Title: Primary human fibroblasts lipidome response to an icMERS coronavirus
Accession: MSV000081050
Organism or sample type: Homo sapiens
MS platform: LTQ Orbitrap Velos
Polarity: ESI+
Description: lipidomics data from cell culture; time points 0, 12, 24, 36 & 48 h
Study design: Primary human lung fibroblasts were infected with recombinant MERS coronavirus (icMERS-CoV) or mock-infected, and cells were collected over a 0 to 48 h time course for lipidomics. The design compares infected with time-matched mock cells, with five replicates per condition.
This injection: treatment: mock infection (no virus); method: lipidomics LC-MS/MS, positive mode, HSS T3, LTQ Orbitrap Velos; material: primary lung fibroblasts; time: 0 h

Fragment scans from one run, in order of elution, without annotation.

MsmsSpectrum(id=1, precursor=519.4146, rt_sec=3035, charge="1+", x=np.array([177.1400, 195.0299, 205.1553, 207.2136, 253.2394, 261.0969, 280.2250, 337.3636, 355.3003, 407.3442, 416.4899, 418.5144, 443.7514, 444.5191, 459.5384, 460.4737, 461.5293, 463.4247, 473.4546, 474.4581, 483.4210, 485.3886, 488.5067, 500.7704, 501.5941, 502.5710, 503.5526, 511.4458]), relInt=np.array([26, 19, 20, 34, 23, 20, 35, 24, 64, 54, 36, 25, 37, 20, 51, 22, 96, 36, 54, 70, 66, 33, 50, 29, 999, 82, 24, 21]))

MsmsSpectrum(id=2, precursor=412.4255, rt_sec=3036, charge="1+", x=np.array([130.0448, 170.9761, 258.2314, 282.3261, 283.3512, 301.2867, 321.2959, 328.3029, 367.4134, 370.3189, 376.4461, 377.3419, 394.4654, 395.4851]), relInt=np.array([17, 22, 11, 22, 18, 133, 10, 20, 18, 37, 27, 26, 999, 145]))

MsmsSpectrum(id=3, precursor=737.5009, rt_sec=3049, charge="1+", x=np.array([90.8735, 117.8526, 139.1433, 148.8576, 180.0797, 180.9732, 184.0732, 185.0769, 263.9612, 274.0302, 299.1434, 327.1735, 343.8095, 345.1847, 349.0399, 406.2657, 473.1730, 475.9879, 549.3193, 552.5107, 605.3738, 639.4395, 655.3548, 661.4360]), relInt=np.array([14, 17, 14, 14, 16, 14, 249, 40, 13, 16, 42, 168, 13, 67, 15, 17, 36, 16, 28, 52, 105, 999, 20, 137]))

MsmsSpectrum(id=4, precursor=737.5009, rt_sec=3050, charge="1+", x=np.array([184.0671, 453.2696, 481.2597, 483.4525, 551.6685, 552.5877, 577.7037, 578.6494, 596.6511, 600.0078, 600.7609, 618.6527, 639.5068, 640.5518, 678.5687, 679.5297, 680.4499, 681.4250, 692.7254, 718.7112, 719.5823]), relInt=np.array([53, 17, 37, 15, 33, 375, 20, 11, 14, 14, 11, 12, 999, 10, 55, 461, 17, 13, 10, 19, 35]))

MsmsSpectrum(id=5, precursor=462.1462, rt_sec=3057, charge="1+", x=np.array([96.9651, 123.1175, 140.0682, 147.0661, 149.0447, 150.0439, 167.0556, 170.9367, 194.0296, 223.0603, 226.0446, 265.7950, 325.9837, 341.0174, 342.0179, 359.0279, 360.0287, 377.0458, 430.0895]), relInt=np.array([22, 27, 21, 30, 259, 80, 44, 25, 23, 28, 39, 24, 26, 336, 901, 363, 999, 23, 353]))

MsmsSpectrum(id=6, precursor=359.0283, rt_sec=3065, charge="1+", x=np.array([149.1315, 171.1248, 276.2703, 282.8475, 287.0085]), relInt=np.array([835, 714, 658, 587, 999]))

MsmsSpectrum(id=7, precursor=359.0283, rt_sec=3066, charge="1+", x=np.array([91.9573, 105.1118, 120.9172, 123.0872, 137.1632, 151.1289, 159.1080, 163.1847, 177.1248, 211.0665, 215.2647, 233.1334, 240.2560, 241.1020, 247.2172, 255.1842, 258.2233, 260.1884, 261.2483, 270.9438, 296.2498, 302.2118, 303.2229, 313.1283, 316.2469, 327.2202, 341.3960, 342.3276]), relInt=np.array([43, 47, 41, 82, 79, 84, 79, 59, 73, 82, 44, 121, 167, 102, 210, 40, 43, 38, 61, 232, 47, 81, 126, 37, 100, 72, 999, 69]))

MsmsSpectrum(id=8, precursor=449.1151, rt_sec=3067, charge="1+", x=np.array([91.9676, 141.1643, 149.0447, 150.0433, 151.0414, 225.0578, 227.0403, 326.9873, 328.9811, 341.0018, 342.0051, 343.0152, 344.0166, 345.0131, 354.3821, 361.0263, 362.0276, 363.0238]), relInt=np.array([37, 35, 324, 102, 288, 76, 112, 49, 90, 69, 34, 342, 334, 999, 44, 351, 294, 881]))

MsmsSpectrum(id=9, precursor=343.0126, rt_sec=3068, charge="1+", x=np.array([91.0570, 325.9871, 326.9843, 327.9688, 328.9635, 343.0155]), relInt=np.array([9, 104, 187, 5, 9, 999]))

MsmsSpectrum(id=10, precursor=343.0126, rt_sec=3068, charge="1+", x=np.array([240.2614, 283.2838, 325.3501, 326.0543, 326.9811, 328.0153, 329.0798]), relInt=np.array([50, 15, 48, 440, 999, 97, 65]))

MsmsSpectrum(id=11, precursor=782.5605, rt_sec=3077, x=np.array([183.9900, 184.9868, 185.9917, 262.1246, 495.4479, 528.3294, 597.5762, 599.6895, 611.5609, 628.6432, 641.6180, 722.7076, 723.6820, 724.8248, 764.6985, 765.6425]), relInt=np.array([999, 237, 91, 20, 17, 10, 15, 21, 19, 16, 39, 11, 151, 10, 30, 12]))

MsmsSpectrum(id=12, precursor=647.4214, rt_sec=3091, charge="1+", x=np.array([479.2346, 535.2973, 591.3597, 647.4222]), relInt=np.array([69, 556, 999, 865]))

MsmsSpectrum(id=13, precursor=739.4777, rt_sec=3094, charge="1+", x=np.array([184.1256, 311.3782, 312.2295, 597.6855, 598.6148, 641.5883, 647.5262, 663.6340, 679.6233, 680.6373, 721.7652, 722.4577]), relInt=np.array([23, 11, 11, 87, 999, 205, 60, 24, 35, 25, 22, 37]))

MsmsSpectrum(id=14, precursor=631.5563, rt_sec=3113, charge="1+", x=np.array([144.9776, 146.0595, 149.0604, 161.0836, 163.1577, 175.1420, 187.1986, 189.2125, 201.1431, 215.1499, 268.3069, 271.3070, 272.2714, 289.3417, 290.2676, 327.3776, 328.3926, 329.3284, 345.3835, 346.3200, 347.3418, 538.6303, 556.7131, 557.7631, 573.6574, 575.7170, 613.6583, 614.5816]), relInt=np.array([103, 68, 62, 77, 118, 97, 80, 84, 83, 99, 99, 106, 135, 142, 176, 95, 77, 71, 550, 999, 249, 71, 118, 112, 68, 81, 302, 121]))

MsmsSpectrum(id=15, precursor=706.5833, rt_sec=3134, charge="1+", x=np.array([124.9997, 184.0732, 185.0768, 186.0774, 187.0813]), relInt=np.array([41, 999, 268, 205, 31]))

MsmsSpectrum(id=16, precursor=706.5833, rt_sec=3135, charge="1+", x=np.array([184.0295, 185.0078, 186.0093, 187.0131, 687.7157, 688.7116]), relInt=np.array([999, 398, 254, 28, 55, 121]))

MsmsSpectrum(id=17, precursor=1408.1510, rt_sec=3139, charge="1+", x=np.array([367.1831, 685.7439, 686.7229, 703.1832, 703.8333, 704.7349, 705.6947, 717.7057, 718.7261, 807.7959, 886.8127, 887.7583, 888.7274]), relInt=np.array([16, 27, 29, 56, 950, 999, 206, 34, 40, 12, 584, 836, 206]))

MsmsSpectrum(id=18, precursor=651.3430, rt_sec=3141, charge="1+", x=np.array([277.2581, 295.2404, 322.0126, 341.3685, 595.5059, 632.0240, 632.6310, 634.2011]), relInt=np.array([76, 785, 367, 13, 34, 21, 31, 999]))

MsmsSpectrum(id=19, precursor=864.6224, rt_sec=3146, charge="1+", x=np.array([94.8888, 163.9947, 184.0734, 194.2428, 283.0187, 284.0218, 285.0233, 298.6895, 326.3500, 330.7738, 373.3106, 423.2869, 506.8917, 508.1560, 508.1918, 580.5305, 656.2535, 679.5583, 681.3830, 709.5507]), relInt=np.array([25, 24, 999, 25, 158, 68, 129, 30, 27, 22, 27, 27, 28, 24, 24, 40, 27, 96, 60, 31]))

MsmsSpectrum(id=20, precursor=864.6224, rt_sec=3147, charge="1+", x=np.array([184.0273, 282.9352, 285.1046, 580.6600, 582.7039, 603.6917, 605.5324, 634.7522, 651.6609, 673.6425, 679.6392, 681.6207, 736.8113, 743.2219, 757.7480, 760.6823, 766.9392, 779.6772, 782.7048, 801.6073, 804.6868, 805.6258, 806.6496, 816.8654, 823.4364, 829.8796, 846.7999, 847.7145]), relInt=np.array([47, 51, 24, 16, 22, 23, 13, 14, 20, 13, 999, 22, 19, 14, 19, 17, 34, 40, 21, 15, 16, 94, 442, 13, 15, 21, 64, 27]))

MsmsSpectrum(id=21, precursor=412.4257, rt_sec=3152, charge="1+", x=np.array([95.0846, 171.0059, 189.0160, 211.2512, 220.1911, 247.8653, 259.9999, 262.1311, 300.3257, 301.1409, 324.3625, 366.4093, 370.3670, 394.4031]), relInt=np.array([51, 88, 192, 57, 44, 44, 54, 41, 505, 999, 136, 728, 635, 420]))

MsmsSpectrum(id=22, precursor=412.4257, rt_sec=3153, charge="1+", x=np.array([99.1204, 128.0959, 141.1512, 255.2685, 282.2739, 282.9423, 300.3064, 301.2216, 310.2552, 315.3097, 325.2614, 328.3972, 349.4110, 350.3312, 351.3616, 352.4077, 355.4413, 356.4134, 361.3853, 367.4290, 370.4508, 371.2429, 374.0332, 376.4422, 377.2821, 384.4406, 394.3969, 403.3521]), relInt=np.array([16, 19, 16, 16, 30, 20, 261, 245, 18, 27, 23, 20, 21, 17, 18, 96, 22, 25, 17, 22, 603, 21, 34, 25, 53, 670, 999, 18]))

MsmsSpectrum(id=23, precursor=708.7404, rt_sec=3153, x=np.array([124.9996, 184.0734, 185.0770, 186.0777, 187.0815, 188.0820, 354.3730, 355.3763, 359.2573]), relInt=np.array([16, 999, 169, 231, 67, 21, 628, 658, 18]))

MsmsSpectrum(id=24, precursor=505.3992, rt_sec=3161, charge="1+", x=np.array([95.0849, 101.9772, 109.1012, 111.1172, 113.0992, 123.1164, 130.1582, 137.8890, 174.8905, 211.8209, 300.2722, 381.0303, 448.3921, 449.3531, 487.4547, 488.4248]), relInt=np.array([563, 356, 936, 356, 279, 708, 539, 313, 397, 321, 436, 335, 716, 999, 477, 583]))

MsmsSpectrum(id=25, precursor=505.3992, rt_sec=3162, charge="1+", x=np.array([125.0756, 177.0577, 193.1208, 237.1178, 281.2684, 283.1474, 366.4349, 379.4457, 385.4170, 393.4692, 404.9167, 431.4943, 438.2638, 439.7875, 444.8896, 445.5471, 447.4614, 448.4781, 449.3850, 459.5363, 473.5767, 475.4803, 477.8359, 486.4846, 487.4809, 488.5430, 489.4665, 497.0104]), relInt=np.array([23, 25, 46, 24, 27, 31, 26, 44, 32, 30, 27, 50, 26, 30, 30, 101, 116, 82, 285, 69, 44, 65, 25, 96, 999, 154, 25, 142]))

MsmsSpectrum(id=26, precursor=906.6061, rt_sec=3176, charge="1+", x=np.array([184.0906, 355.0672, 356.1517, 369.4132, 371.4258, 410.4677, 429.2324, 430.4265, 443.2878, 460.3586, 584.3465, 624.5405, 649.7350, 681.8699, 705.1102, 713.7191, 723.9237, 724.8878, 746.1063, 809.8724, 838.5596, 847.6385, 848.7831, 857.7852, 863.9339, 871.6978, 873.7994, 888.8652]), relInt=np.array([540, 261, 158, 156, 137, 135, 307, 169, 189, 164, 141, 291, 140, 148, 133, 144, 162, 177, 140, 180, 179, 545, 999, 146, 207, 136, 145, 876]))

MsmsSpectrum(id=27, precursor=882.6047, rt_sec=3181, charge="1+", x=np.array([183.9902, 185.0319, 207.9843, 467.4990, 522.4030, 552.6350, 570.4927, 573.4390, 584.5959, 603.5835, 612.6827, 677.6411, 699.6830, 738.6594, 741.0314, 764.9292, 795.6469, 806.6841, 807.6948, 822.6685, 823.6083, 824.7018, 828.8378, 836.8181, 846.3509, 847.6077, 864.9684, 865.8511]), relInt=np.array([999, 39, 23, 23, 23, 49, 80, 27, 27, 32, 34, 40, 39, 25, 25, 33, 295, 29, 40, 91, 34, 60, 34, 44, 27, 25, 76, 71]))

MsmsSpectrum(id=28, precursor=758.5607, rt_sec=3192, x=np.array([184.0228, 185.0202, 186.0438, 520.6215, 604.5662, 617.5681, 682.7050, 700.7227]), relInt=np.array([999, 274, 99, 22, 38, 13, 106, 104]))

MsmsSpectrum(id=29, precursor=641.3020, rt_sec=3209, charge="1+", x=np.array([249.1801, 267.2074, 339.9993, 621.5941, 622.4628, 624.1726]), relInt=np.array([45, 690, 298, 11, 29, 999]))

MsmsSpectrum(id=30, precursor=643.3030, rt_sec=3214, x=np.array([203.0996, 245.2871, 249.1718, 267.2330, 268.1814, 269.3061, 285.3078, 286.2913, 339.9642, 341.0128, 342.0777, 359.4244, 623.8633, 625.3167, 626.3052]), relInt=np.array([12, 14, 20, 346, 91, 121, 25, 11, 78, 66, 178, 40, 17, 165, 999]))

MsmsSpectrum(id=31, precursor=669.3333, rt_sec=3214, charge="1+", x=np.array([146.9816, 255.7958, 315.2436, 523.4720, 530.3099, 544.4905, 545.4506, 556.2367]), relInt=np.array([999, 44, 58, 411, 51, 130, 210, 64]))

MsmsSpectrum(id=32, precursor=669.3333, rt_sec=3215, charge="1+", x=np.array([146.8525, 340.0068, 523.5424, 542.7283, 544.5642, 545.5886, 546.2669, 552.7030, 571.4219, 609.6135, 610.7792, 611.7013, 613.4592, 624.5566, 636.7343, 650.7589, 651.8306, 652.5764]), relInt=np.array([14, 11, 105, 12, 124, 999, 21, 23, 15, 24, 11, 48, 46, 23, 13, 45, 114, 32]))

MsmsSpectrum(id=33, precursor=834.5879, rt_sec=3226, x=np.array([184.0101, 184.9956, 186.0723, 207.9774, 262.0773, 476.4219, 504.8038, 528.6586, 546.5363, 577.7561, 627.6532, 647.6154, 649.6397, 651.6492, 675.5731, 676.7534, 703.6670, 736.7324, 740.6683, 747.5684, 752.8649, 774.6425, 775.7003, 776.6351, 789.7085, 816.8284, 817.8235, 825.8222]), relInt=np.array([999, 361, 109, 67, 43, 15, 15, 12, 23, 11, 94, 29, 468, 36, 22, 19, 27, 29, 14, 231, 42, 41, 88, 23, 15, 51, 15, 24]))

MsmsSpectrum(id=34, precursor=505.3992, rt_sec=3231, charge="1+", x=np.array([123.0345, 181.0445, 235.1503, 248.2294, 251.1970, 263.3076, 280.2557, 281.3118, 319.3508, 331.3746, 333.3427, 378.8067, 405.4470, 435.4774, 445.4916, 446.4116, 448.4896, 449.4867, 451.2980, 459.4621, 460.5164, 463.5043, 473.5302, 477.5467, 486.5944, 487.5917, 488.5846, 497.4199]), relInt=np.array([32, 25, 57, 25, 32, 27, 28, 42, 37, 34, 40, 27, 63, 26, 110, 43, 118, 214, 34, 43, 91, 45, 66, 59, 70, 999, 145, 106]))

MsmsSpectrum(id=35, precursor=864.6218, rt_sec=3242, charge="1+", x=np.array([176.8539, 184.0733, 184.1999, 185.0777, 207.9981, 209.0013, 253.0411, 278.2469, 550.7530, 622.9414, 657.5552, 679.5626, 692.4199, 712.8942, 748.4083]), relInt=np.array([25, 999, 24, 83, 169, 35, 27, 23, 26, 30, 30, 144, 25, 25, 25]))

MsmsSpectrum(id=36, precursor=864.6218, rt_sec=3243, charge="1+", x=np.array([184.1072, 643.6467, 656.8625, 657.7998, 678.8809, 679.7946, 681.7016, 732.7155, 733.6848, 734.4120, 766.7798, 776.8242, 777.6348, 779.7345, 805.7925, 806.7327, 846.7390]), relInt=np.array([32, 10, 11, 22, 13, 999, 14, 161, 786, 16, 23, 10, 42, 16, 39, 293, 29]))

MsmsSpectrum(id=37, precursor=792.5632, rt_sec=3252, x=np.array([183.9998, 605.6761, 606.6805, 607.6429, 608.2699, 609.6296, 649.6363, 650.6969, 651.6212, 733.5490, 734.6070]), relInt=np.array([11, 138, 209, 999, 25, 11, 21, 64, 255, 63, 19]))

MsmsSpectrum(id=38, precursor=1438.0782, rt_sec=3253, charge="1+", x=np.array([704.8962, 705.7546, 706.6844, 719.6790, 720.7049, 732.6794, 733.6747, 734.7396, 746.7227, 747.7434, 856.7562, 889.7432, 915.1479, 915.7848, 916.7546, 917.8062, 1379.2552]), relInt=np.array([22, 263, 667, 16, 91, 999, 134, 12, 120, 13, 11, 40, 27, 364, 148, 11, 47]))

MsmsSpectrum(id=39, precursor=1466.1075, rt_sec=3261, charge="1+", x=np.array([732.7150, 733.7184, 734.7153, 746.7720, 747.7350, 748.7182, 915.7896, 916.8025, 917.7920, 1407.2660]), relInt=np.array([644, 999, 543, 83, 142, 75, 31, 55, 38, 56]))

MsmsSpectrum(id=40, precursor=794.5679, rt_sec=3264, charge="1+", x=np.array([183.9846, 490.4547, 508.4804, 516.4559, 605.6900, 606.8486, 607.6757, 608.6484, 609.6745, 610.5833, 611.5721, 612.5746, 650.7900, 651.5911, 652.6942, 653.6025, 671.5785, 733.5344, 734.6511, 735.5603, 736.6441, 745.3149, 751.5660, 759.6405, 776.1401, 776.7729]), relInt=np.array([999, 11, 11, 12, 17, 25, 129, 92, 280, 11, 98, 20, 12, 57, 23, 199, 21, 10, 66, 113, 28, 12, 15, 20, 14, 13]))

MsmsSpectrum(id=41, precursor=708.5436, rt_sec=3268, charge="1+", x=np.array([124.9998, 184.0733, 185.0769, 186.0775]), relInt=np.array([24, 999, 259, 112]))

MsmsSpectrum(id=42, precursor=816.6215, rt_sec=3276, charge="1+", x=np.array([183.9888, 185.0948, 629.6735, 630.6865, 631.6475, 633.7006, 675.6254, 718.6340, 757.5568, 758.7708, 798.7914, 799.7581]), relInt=np.array([136, 15, 66, 97, 999, 20, 986, 150, 117, 96, 49, 13]))

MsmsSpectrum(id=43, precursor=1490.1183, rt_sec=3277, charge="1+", x=np.array([732.6848, 733.6676, 734.6762, 746.6586, 747.7528, 758.0728, 758.7087, 759.6660, 772.6710, 773.6991, 817.8259, 844.7727, 915.6777, 916.8365, 941.7374, 942.7351, 1431.1527, 1432.2222]), relInt=np.array([912, 722, 11, 122, 113, 50, 999, 812, 137, 124, 10, 14, 49, 60, 57, 43, 21, 101]))

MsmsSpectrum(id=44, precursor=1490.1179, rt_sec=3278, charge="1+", x=np.array([732.6349, 733.7188, 746.6570, 756.6799, 758.6478, 772.6661, 783.6780, 817.8231, 843.7963, 915.6531, 941.7090, 1431.2024]), relInt=np.array([853, 12, 131, 10, 999, 139, 16, 10, 13, 54, 59, 57]))

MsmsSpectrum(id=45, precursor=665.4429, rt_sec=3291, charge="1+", x=np.array([155.9482, 184.1307, 185.1515, 359.3436, 363.2387, 371.1401, 481.6533, 485.4691, 524.6750, 541.5245, 543.5249, 553.5230, 555.7109, 578.8412, 580.2685, 581.6606, 601.8671, 603.3304, 605.7090, 608.3086, 609.5220, 611.5477, 617.0425, 630.0731, 630.8153, 647.6026, 648.6836, 657.0557]), relInt=np.array([34, 376, 33, 80, 35, 130, 46, 34, 40, 32, 47, 117, 49, 68, 53, 68, 46, 88, 44, 276, 977, 45, 31, 66, 71, 999, 271, 216]))

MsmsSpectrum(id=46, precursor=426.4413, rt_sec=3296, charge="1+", x=np.array([102.0745, 109.0920, 128.1622, 171.0426, 173.0209, 203.0930, 259.2613, 291.7669, 297.2769, 298.3480, 315.3120, 326.4060, 328.6808, 338.4024, 351.2357, 366.2954, 370.3336, 373.3114, 381.4490, 384.7985, 391.3312, 392.4479, 395.4745, 398.7031, 408.4836, 409.4758, 410.4152, 417.9963]), relInt=np.array([58, 49, 45, 61, 61, 51, 241, 44, 44, 51, 43, 61, 44, 129, 41, 104, 200, 73, 59, 221, 76, 75, 70, 74, 999, 916, 64, 68]))

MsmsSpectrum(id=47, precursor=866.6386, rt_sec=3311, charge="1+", x=np.array([184.0681, 207.1803, 311.3416, 327.0220, 339.1610, 429.3343, 526.4318, 584.4993, 597.4313, 641.0378, 680.7792, 681.7148, 683.5715, 725.7563, 734.8191, 735.7228, 781.5195, 802.7649, 806.8157, 807.6739, 808.7226, 809.7526, 820.6415, 848.9317, 849.8137]), relInt=np.array([64, 29, 19, 10, 22, 12, 24, 11, 11, 14, 20, 992, 78, 116, 46, 45, 46, 12, 18, 80, 999, 27, 17, 28, 10]))

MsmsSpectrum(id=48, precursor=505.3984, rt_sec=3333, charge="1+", x=np.array([123.0442, 136.9903, 165.1365, 179.1632, 181.2271, 209.2020, 233.2368, 263.2867, 267.3119, 281.3040, 293.3177, 347.4304, 363.6877, 366.4224, 375.3980, 379.3451, 383.6675, 407.4938, 445.4438, 447.5109, 449.4706, 463.5544, 469.6574, 470.5485, 486.7664, 488.5843, 496.9668, 497.5834]), relInt=np.array([115, 91, 97, 162, 66, 69, 91, 78, 59, 87, 64, 102, 93, 91, 90, 148, 73, 82, 267, 428, 248, 152, 164, 88, 220, 999, 153, 73]))

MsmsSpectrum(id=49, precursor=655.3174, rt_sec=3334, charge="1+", x=np.array([145.0302, 167.0888, 171.1477, 199.1175, 201.2399, 203.2555, 241.2188, 266.2909, 269.2479, 281.2710, 287.2867, 297.3397, 301.3638, 313.3499, 340.0832, 353.2393, 371.4032, 387.4368, 458.4420, 571.7120, 597.5965, 599.5837, 610.6152, 619.7382, 636.0239, 636.7463, 637.8083, 638.4578]), relInt=np.array([39, 38, 57, 38, 67, 79, 27, 29, 34, 999, 30, 59, 31, 35, 362, 50, 202, 36, 28, 30, 42, 65, 50, 74, 31, 251, 798, 826]))

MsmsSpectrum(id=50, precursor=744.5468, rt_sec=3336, x=np.array([184.0445, 575.6918, 601.7686, 602.6951, 603.6545, 685.6089, 726.7759]), relInt=np.array([266, 23, 83, 129, 999, 38, 11]))

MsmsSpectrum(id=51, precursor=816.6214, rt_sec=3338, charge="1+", x=np.array([184.0020, 184.9916, 526.4406, 629.7215, 630.7035, 631.6704, 674.8844, 675.6491, 688.6258, 718.6400, 757.6940, 758.7912, 773.6151, 798.7834]), relInt=np.array([105, 20, 11, 23, 58, 999, 15, 296, 13, 72, 57, 79, 28, 31]))
